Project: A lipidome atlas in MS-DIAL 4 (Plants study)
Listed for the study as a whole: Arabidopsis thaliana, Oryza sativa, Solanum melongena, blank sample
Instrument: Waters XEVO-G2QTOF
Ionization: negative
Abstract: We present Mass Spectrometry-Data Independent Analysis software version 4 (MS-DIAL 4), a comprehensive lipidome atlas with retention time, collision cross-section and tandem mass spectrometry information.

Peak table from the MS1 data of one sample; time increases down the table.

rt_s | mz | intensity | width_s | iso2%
725 | 754.4360 | 3.0e2 | 3 | -
725 | 130.0433 | 2.8e2 | 3 | -
725 | 159.9750 | 4.0e2 | 4 | -
725 | 698.4815 | 3.8e2 | 2 | -
725 | 245.9504 | 3.3e2 | 4 | -
726 | 696.4677 | 3.0e2 | 2 | -
726 | 219.8465 | 3.2e2 | 2 | -
726 | 322.7197 | 2.4e2 | 4 | -
727 | 672.4620 | 3.4e2 | 5 | -
727 | 150.0672 | 3.1e2 | 2 | -
727 | 120.0557 | 2.5e2 | 2 | -
727 | 110.0376 | 2.4e2 | 2 | -
727 | 144.9225 | 2.8e2 | 3 | -
727 | 159.8913 | 2.6e2 | 1 | -
727 | 182.8343 | 6.1e2 | 1 | -
727 | 142.8823 | 4.5e2 | 7 | -
727 | 485.2771 | 3.0e2 | 2 | -
727 | 732.4471 | 2.5e2 | 3 | -
728 | 185.9101 | 2.5e2 | 1 | -
728 | 125.0367 | 2.4e2 | 2 | -
729 | 693.4540 | 6.0e2 | 12 | -
729 | 150.0704 | 2.6e2 | 4 | -
729 | 377.2780 | 2.4e2 | 2 | -
729 | 110.0426 | 3.5e2 | 1 | -
729 | 697.4769 | 3.1e2 | 4 | -
730 | 101.9350 | 2.9e2 | 2 | -
730 | 187.9415 | 5.6e2 | 4 | -
730 | 159.9815 | 3.6e2 | 2 | -
730 | 146.9634 | 6.5e2 | 1 | -
731 | 144.8829 | 4.4e2 | 4 | -
731 | 320.7176 | 3.9e2 | 2 | -
731 | 201.9597 | 2.9e2 | 1 | -
731 | 729.4286 | 3.4e2 | 3 | -
731 | 694.4469 | 3.3e2 | 4 | -
732 | 142.8785 | 3.2e2 | 3 | -
732 | 146.9681 | 3.3e2 | 3 | -
732 | 120.0568 | 2.5e2 | 3 | -
732 | 127.0505 | 2.7e2 | 6 | -
732 | 122.0350 | 2.4e2 | 2 | -
733 | 159.9747 | 3.8e2 | 2 | -
733 | 106.0395 | 4.5e2 | 3 | -
733 | 136.0475 | 3.2e2 | 2 | -
733 | 137.0076 | 2.6e2 | 2 | -
733 | 255.8203 | 2.5e2 | 3 | -
734 | 120.0506 | 5.2e2 | 2 | -
734 | 697.4825 | 3.7e2 | 4 | -
734 | 197.8050 | 3.6e2 | 2 | -
735 | 159.9784 | 4.0e2 | 2 | -
735 | 673.4818 | 3.6e2 | 1 | -
735 | 110.0394 | 3.1e2 | 3 | -
735 | 148.0512 | 2.7e2 | 5 | -
735 | 136.8986 | 4.0e2 | 2 | -
735 | 694.4558 | 3.1e2 | 3 | -
735 | 219.8493 | 3.0e2 | 2 | -
735 | 195.8128 | 3.0e2 | 4 | -
736 | 696.4683 | 4.3e2 | 9 | -
736 | 672.4737 | 3.8e2 | 4 | -
736 | 197.8099 | 2.7e2 | 4 | -
737 | 137.0317 | 3.1e2 | 2 | -
737 | 255.8206 | 5.2e2 | 2 | -
737 | 697.4860 | 4.9e2 | 3 | -
737 | 754.4285 | 3.3e2 | 3 | -
737 | 136.0499 | 4.2e2 | 2 | -
737 | 102.9321 | 2.6e2 | 1 | -
738 | 219.8421 | 4.2e2 | 5 | -
738 | 201.9582 | 3.5e2 | 2 | -
738 | 130.9910 | 3.5e2 | 3 | -
738 | 110.0345 | 3.8e2 | 3 | -
738 | 101.9342 | 3.6e2 | 2 | -
738 | 691.4431 | 3.0e2 | 1 | -
738 | 669.4493 | 6.3e2 | 3 | -
738 | 245.9474 | 3.6e2 | 2 | -
738 | 182.8352 | 2.7e2 | 3 | -
739 | 134.0369 | 3.2e2 | 4 | -
739 | 226.9002 | 2.6e2 | 2 | -
739 | 672.4665 | 4.1e2 | 6 | -
739 | 124.0503 | 6.1e2 | 4 | -
739 | 142.8817 | 4.8e2 | 4 | -
739 | 112.9960 | 3.2e2 | 3 | -
739 | 107.0247 | 4.1e2 | 3 | -
739 | 673.4697 | 3.3e2 | 3 | -
740 | 121.0394 | 3.0e2 | 2 | -
740 | 231.9291 | 3.1e2 | 5 | -
740 | 357.8786 | 2.5e2 | 2 | -
740 | 197.8077 | 3.6e2 | 2 | -
741 | 255.8233 | 3.2e2 | 4 | -
741 | 696.4729 | 3.1e2 | 5 | -
741 | 756.4512 | 2.9e2 | 2 | -
741 | 144.8783 | 3.8e2 | 3 | -
741 | 245.9495 | 3.6e2 | 2 | -
742 | 694.4607 | 2.5e2 | 2 | -
742 | 201.9538 | 2.9e2 | 2 | -
742 | 187.9416 | 4.1e2 | 3 | -
742 | 231.9321 | 3.6e2 | 6 | -
742 | 377.2749 | 2.5e2 | 5 | -
742 | 734.4528 | 3.2e2 | 2 | -
743 | 110.0384 | 2.9e2 | 5 | -
743 | 148.0553 | 3.4e2 | 2 | -
743 | 120.0543 | 3.2e2 | 1 | -
743 | 101.9310 | 2.8e2 | 4 | -
743 | 123.0552 | 4.2e2 | 4 | -
743 | 257.8160 | 3.0e2 | 4 | -
743 | 753.4151 | 2.6e2 | 2 | -
744 | 693.4585 | 4.4e2 | 5 | -
744 | 756.4384 | 3.3e2 | 1 | -
744 | 112.9985 | 3.2e2 | 2 | -
744 | 106.0404 | 4.9e2 | 7 | -
744 | 144.8809 | 5.4e2 | 19 | -
744 | 670.4552 | 5.1e2 | 3 | -
745 | 148.0510 | 2.7e2 | 2 | -
745 | 485.2839 | 3.2e2 | 1 | -
745 | 243.9565 | 2.9e2 | 2 | -
745 | 672.4594 | 2.8e2 | 2 | -
745 | 144.9238 | 3.1e2 | 2 | -
745 | 162.8921 | 2.7e2 | 2 | -
746 | 134.0362 | 3.2e2 | 3 | -
746 | 673.4826 | 3.0e2 | 2 | -
746 | 120.0560 | 2.5e2 | 2 | -
747 | 146.9625 | 6.9e2 | 1 | -
747 | 197.8085 | 5.2e2 | 4 | -
747 | 150.0659 | 2.6e2 | 4 | -
747 | 231.9281 | 5.3e2 | 1 | -
747 | 159.9758 | 5.1e2 | 7 | -
747 | 102.9320 | 2.8e2 | 4 | -
747 | 101.9348 | 4.2e2 | 3 | -
747 | 697.4773 | 3.7e2 | 3 | -
747 | 156.9804 | 3.1e2 | 2 | -
747 | 756.4462 | 2.5e2 | 2 | -
747 | 245.9432 | 3.4e2 | 2 | -
748 | 110.0371 | 2.7e2 | 2 | -
748 | 696.4675 | 3.5e2 | 1 | -
748 | 221.8378 | 2.6e2 | 2 | -
748 | 255.8192 | 4.1e2 | 3 | -
748 | 322.7123 | 3.5e2 | 2 | -
748 | 162.8897 | 2.5e2 | 3 | -
749 | 691.4336 | 2.4e2 | 4 | -
749 | 146.9657 | 4.2e2 | 1 | -
749 | 142.8792 | 3.7e2 | 3 | -
749 | 158.8930 | 3.5e2 | 1 | -
749 | 204.9364 | 3.0e2 | 2 | -
749 | 377.2791 | 3.0e2 | 1 | -
749 | 110.0324 | 2.9e2 | 2 | -
749 | 694.4498 | 2.9e2 | 1 | -
749 | 195.8090 | 2.7e2 | 3 | -
750 | 257.8164 | 3.4e2 | 2 | -
750 | 144.9189 | 3.0e2 | 3 | -
750 | 377.2732 | 2.6e2 | 3 | -
751 | 669.4529 | 5.2e2 | 6 | -
751 | 180.8589 | 3.2e2 | 3 | -
751 | 231.9326 | 4.2e2 | 5 | -
751 | 320.7176 | 3.0e2 | 3 | -
752 | 697.4744 | 3.1e2 | 5 | -
752 | 110.0382 | 5.4e2 | 2 | -
752 | 672.4778 | 3.9e2 | 4 | -
752 | 219.8438 | 2.9e2 | 2 | -
752 | 130.9933 | 2.9e2 | 1 | -
752 | 148.0510 | 2.7e2 | 5 | -
752 | 256.8689 | 2.6e2 | 3 | -
753 | 162.8918 | 4.2e2 | 2 | -
753 | 130.0426 | 2.5e2 | 3 | -
753 | 694.4575 | 3.0e2 | 2 | -
753 | 231.9278 | 4.5e2 | 2 | -
754 | 673.4764 | 2.4e2 | 2 | -
754 | 122.0346 | 2.6e2 | 6 | -
754 | 142.8825 | 4.8e2 | 4 | -
754 | 377.2790 | 3.9e2 | 1 | -
754 | 123.0537 | 3.1e2 | 3 | -
755 | 124.0505 | 6.3e2 | 13 | -
755 | 136.0507 | 5.6e2 | 5 | -
755 | 134.0360 | 3.2e2 | 4 | -
755 | 162.8940 | 3.0e2 | 3 | -
755 | 697.4863 | 3.7e2 | 3 | -
756 | 123.0568 | 4.0e2 | 4 | -
756 | 137.0362 | 2.5e2 | 3 | -
756 | 693.4540 | 4.6e2 | 5 | -
756 | 125.0355 | 3.3e2 | 7 | -
756 | 243.9545 | 4.3e2 | 3 | -
756 | 670.4489 | 4.2e2 | 2 | -
756 | 255.8222 | 3.1e2 | 5 | -
757 | 320.7170 | 3.5e2 | 3 | -
757 | 231.9299 | 4.6e2 | 6 | -
758 | 127.0479 | 4.9e2 | 2 | -
758 | 693.4538 | 6.0e2 | 2 | -
758 | 130.0369 | 3.5e2 | 4 | -
758 | 182.8381 | 2.9e2 | 4 | -
759 | 672.4692 | 4.4e2 | 6 | -
759 | 148.0508 | 3.1e2 | 2 | -
760 | 150.0638 | 3.2e2 | 2 | -
760 | 245.9482 | 2.7e2 | 4 | -
760 | 112.9839 | 2.8e2 | 2 | -
760 | 130.9922 | 2.7e2 | 8 | -
760 | 693.4435 | 5.0e2 | 3 | -
760 | 257.8199 | 3.4e2 | 4 | -
761 | 696.4650 | 4.3e2 | 3 | -
761 | 102.9326 | 3.0e2 | 6 | -
761 | 322.7123 | 2.8e2 | 1 | -
761 | 249.9732 | 2.6e2 | 2 | -
762 | 144.9221 | 3.6e2 | 5 | -
763 | 124.0508 | 6.0e2 | 1 | -
763 | 158.8900 | 2.7e2 | 2 | -
